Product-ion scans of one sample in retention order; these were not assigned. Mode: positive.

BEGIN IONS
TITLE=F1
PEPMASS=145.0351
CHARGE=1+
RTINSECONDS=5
122.019 100
121.966 13
84.960 10
97.007 9
104.009 4
END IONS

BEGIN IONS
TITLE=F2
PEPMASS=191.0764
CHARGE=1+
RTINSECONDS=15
191.077 100
62.982 13
174.014 12
122.924 8
174.998 8
147.002 2
173.030 2
84.081 1
END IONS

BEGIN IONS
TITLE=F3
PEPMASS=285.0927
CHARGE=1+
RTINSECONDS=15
149.993 100
150.013 81
285.093 73
80.948 35
120.003 22
90.977 16
62.982 13
110.071 10
178.032 6
217.963 3
134.018 3
70.065 3
148.961 3
214.055 3
156.076 2
216.924 2
216.968 2
268.067 2
END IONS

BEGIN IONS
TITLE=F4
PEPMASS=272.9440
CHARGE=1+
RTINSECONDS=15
214.006 100
135.977 19
90.977 12
215.009 9
175.119 8
70.065 6
215.965 5
205.056 4
84.081 4
END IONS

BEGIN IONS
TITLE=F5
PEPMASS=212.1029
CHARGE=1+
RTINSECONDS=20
109.076 100
212.104 97
70.065 44
153.066 25
170.092 22
110.071 22
184.097 16
167.118 16
125.000 15
86.096 15
96.068 14
84.081 13
168.114 11
194.093 10
125.072 10
166.098 10
124.087 9
126.103 9
84.045 8
170.054 8
167.081 7
166.085 6
116.071 4
156.077 4
194.080 4
95.061 3
72.081 3
152.070 3
END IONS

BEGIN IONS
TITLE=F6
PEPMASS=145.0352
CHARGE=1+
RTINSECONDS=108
122.019 100
121.966 12
84.960 10
97.007 9
END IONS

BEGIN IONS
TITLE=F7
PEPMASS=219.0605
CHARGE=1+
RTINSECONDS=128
219.060 100
133.023 12
120.081 11
62.982 7
147.076 6
141.130 5
140.827 5
END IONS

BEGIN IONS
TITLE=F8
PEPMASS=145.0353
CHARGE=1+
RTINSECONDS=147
122.019 100
121.966 17
97.008 8
84.960 6
128.049 4
62.929 3
104.009 3
END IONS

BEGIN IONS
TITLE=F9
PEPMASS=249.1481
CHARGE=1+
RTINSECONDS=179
249.146 100
203.143 14
84.960 10
203.941 7
199.887 6
131.925 6
185.132 6
210.105 6
145.102 6
85.013 6
244.069 5
171.890 5
50.915 5
END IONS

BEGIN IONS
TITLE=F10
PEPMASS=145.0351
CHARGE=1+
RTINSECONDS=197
122.019 100
121.966 24
97.007 8
117.070 5
84.960 4
62.930 4
104.009 3
103.956 3
END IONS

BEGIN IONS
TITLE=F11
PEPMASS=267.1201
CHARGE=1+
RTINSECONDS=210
267.120 100
84.081 14
204.174 11
107.049 7
149.020 6
69.964 5
56.073 4
END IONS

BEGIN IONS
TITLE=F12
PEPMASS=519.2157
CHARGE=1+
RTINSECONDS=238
293.084 100
311.094 88
271.103 70
87.977 63
152.965 23
62.982 5
294.086 5
271.075 4
272.105 3
312.099 3
311.129 3
427.354 3
272.918 3
127.969 2
338.699 2
END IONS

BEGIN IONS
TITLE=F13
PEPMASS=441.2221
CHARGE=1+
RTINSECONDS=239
90.977 100
64.978 11
441.224 10
373.068 3
111.065 3
196.822 2
END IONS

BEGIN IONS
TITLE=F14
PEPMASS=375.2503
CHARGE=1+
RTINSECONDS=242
375.252 100
222.283 3
126.006 3
217.885 3
64.978 3
END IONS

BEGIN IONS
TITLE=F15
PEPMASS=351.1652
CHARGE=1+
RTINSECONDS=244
226.081 100
351.166 59
209.132 7
333.220 5
227.084 5
223.148 2
157.101 2
END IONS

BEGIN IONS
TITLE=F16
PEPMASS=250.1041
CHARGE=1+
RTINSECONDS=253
182.049 100
194.050 12
187.039 6
69.070 5
169.100 5
123.887 5
71.026 4
END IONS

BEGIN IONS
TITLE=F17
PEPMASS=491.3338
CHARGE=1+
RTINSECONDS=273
491.336 100
82.945 42
466.384 8
408.054 6
END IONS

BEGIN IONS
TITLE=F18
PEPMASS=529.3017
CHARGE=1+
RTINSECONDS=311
404.219 100
180.102 65
334.139 34
303.171 15
405.219 9
390.379 8
113.146 7
124.074 7
104.081 7
106.078 6
END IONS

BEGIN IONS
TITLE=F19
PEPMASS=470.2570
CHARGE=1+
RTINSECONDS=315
447.241 100
429.233 32
80.948 19
448.247 8
430.231 5
139.094 4
374.268 4
119.104 4
82.025 4
397.118 4
178.119 4
51.982 3
END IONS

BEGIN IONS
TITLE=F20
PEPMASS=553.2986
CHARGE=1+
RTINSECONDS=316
202.084 100
327.167 25
148.073 24
203.087 8
328.174 3
180.101 2
END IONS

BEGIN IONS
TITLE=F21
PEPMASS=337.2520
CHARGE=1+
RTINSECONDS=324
337.255 100
319.242 37
209.132 21
255.174 19
145.101 17
227.143 16
309.257 16
237.164 11
225.164 10
143.085 9
199.148 9
107.085 8
211.148 8
293.226 8
223.148 7
81.070 7
95.086 7
281.189 7
171.117 6
131.085 6
229.159 6
149.133 6
121.101 6
227.178 6
159.117 6
320.246 6
183.116 5
105.070 5
END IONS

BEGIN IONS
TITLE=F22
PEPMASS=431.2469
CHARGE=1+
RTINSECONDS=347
431.248 100
413.236 79
395.223 10
414.237 8
197.003 7
72.973 6
74.014 6
123.999 6
89.907 5
END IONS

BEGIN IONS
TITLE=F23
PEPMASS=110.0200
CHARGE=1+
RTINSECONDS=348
87.004 100
67.055 18
96.009 13
77.999 12
81.070 5
72.937 4
END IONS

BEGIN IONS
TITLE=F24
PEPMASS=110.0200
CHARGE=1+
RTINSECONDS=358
87.004 100
77.999 11
96.009 9
72.937 7
67.055 4
90.948 3
END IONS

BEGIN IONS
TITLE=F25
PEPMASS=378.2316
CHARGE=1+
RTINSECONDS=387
337.204 100
355.214 16
338.209 11
319.193 6
330.710 3
324.031 3
357.710 3
282.084 3
83.048 3
222.056 3
END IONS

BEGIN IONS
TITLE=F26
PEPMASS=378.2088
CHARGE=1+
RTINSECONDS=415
337.182 100
355.193 44
335.166 41
123.044 31
338.187 23
356.195 5
276.031 4
251.071 4
55.935 4
END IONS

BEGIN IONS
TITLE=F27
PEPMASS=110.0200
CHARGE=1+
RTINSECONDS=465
87.004 100
77.999 12
96.009 11
72.937 7
88.004 4
90.948 3
86.007 2
END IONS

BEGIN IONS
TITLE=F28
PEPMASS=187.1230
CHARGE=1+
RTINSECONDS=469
187.123 100
88.022 39
122.964 23
71.924 5
88.117 5
184.995 4
50.961 4
70.986 4
END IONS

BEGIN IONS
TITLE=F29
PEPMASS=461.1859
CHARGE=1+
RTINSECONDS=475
325.211 100
90.977 27
80.948 11
416.941 8
326.216 7
456.818 7
343.913 7
321.187 7
379.212 6
75.913 6
139.054 6
END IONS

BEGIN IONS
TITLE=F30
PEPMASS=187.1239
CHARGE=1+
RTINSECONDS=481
187.123 100
88.022 32
122.964 22
145.980 4
END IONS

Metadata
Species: Rattus
Mass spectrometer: Q Exactive
Preparation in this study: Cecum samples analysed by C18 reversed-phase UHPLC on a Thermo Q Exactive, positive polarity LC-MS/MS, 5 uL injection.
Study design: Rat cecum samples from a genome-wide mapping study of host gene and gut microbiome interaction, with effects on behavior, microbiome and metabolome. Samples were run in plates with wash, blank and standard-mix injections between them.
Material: cecum
Method: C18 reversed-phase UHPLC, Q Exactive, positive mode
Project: SEED - Rat Cecum
Repository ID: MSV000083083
